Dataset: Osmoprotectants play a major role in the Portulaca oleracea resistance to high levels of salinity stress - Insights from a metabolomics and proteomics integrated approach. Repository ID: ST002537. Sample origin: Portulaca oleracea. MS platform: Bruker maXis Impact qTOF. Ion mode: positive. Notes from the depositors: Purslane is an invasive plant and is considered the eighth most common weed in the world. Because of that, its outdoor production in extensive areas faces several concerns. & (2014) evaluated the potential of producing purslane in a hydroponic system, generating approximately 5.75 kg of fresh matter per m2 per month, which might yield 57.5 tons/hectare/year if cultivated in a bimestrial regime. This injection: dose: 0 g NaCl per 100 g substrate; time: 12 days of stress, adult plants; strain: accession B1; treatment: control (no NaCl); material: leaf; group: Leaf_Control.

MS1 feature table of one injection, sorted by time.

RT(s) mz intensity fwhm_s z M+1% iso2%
597 149.0 2.0e3 9 - - -
597 186.1 1.6e3 4 - - -
599 362.2 1.6e3 4 - - -
601 105.0 1.8e3 9 - - -
601 98.5 1.5e3 4 - - -
601 203.0 1.3e3 5 - - -
603 225.1 1.7e3 30 - - -
605 725.3 2.6e3 4 - - -
605 707.3 2.9e3 4 - - -
605 96.5 1.7e3 9 - - -
606 709.3 1.8e3 3 - - -
607 304.2 2.1e3 3 - - -
608 108.5 1.3e3 2 - - -
608 203.0 1.3e3 4 - - -
608 142.0 1.7e3 10 - - -
610 119.1 1.4e3 2 - - -
611 186.0 1.5e3 2 - - -
611 108.5 1.4e3 4 - - -
611 105.0 1.6e3 5 - - -
611 96.5 1.6e3 3 - - -
613 430.2 2.2e3 4 - - -
615 225.1 1.7e3 7 - - -
615 163.0 3.1e3 4 - - -
615 580.2 2.2e3 3 - - -
615 339.1 1.7e3 3 - - -
615 593.2 1.3e3 2 - - -
616 203.0 1.4e3 2 - - -
617 563.2 2.7e3 4 - - -
617 585.2 1.8e3 4 - - -
618 119.1 1.8e3 6 - - -
620 105.0 1.7e3 11 - - -
621 186.0 1.3e3 2 - - -
624 149.0 1.8e3 29 - - -
624 160.0 1.1e3 2 - - -
629 225.1 1.9e3 11 - - -
629 96.5 1.6e3 6 - - -
630 98.5 1.9e3 20 - - -
633 203.0 1.6e3 15 - - -
634 308.2 2.7e3 4 - - -
634 510.3 1.9e3 3 - - -
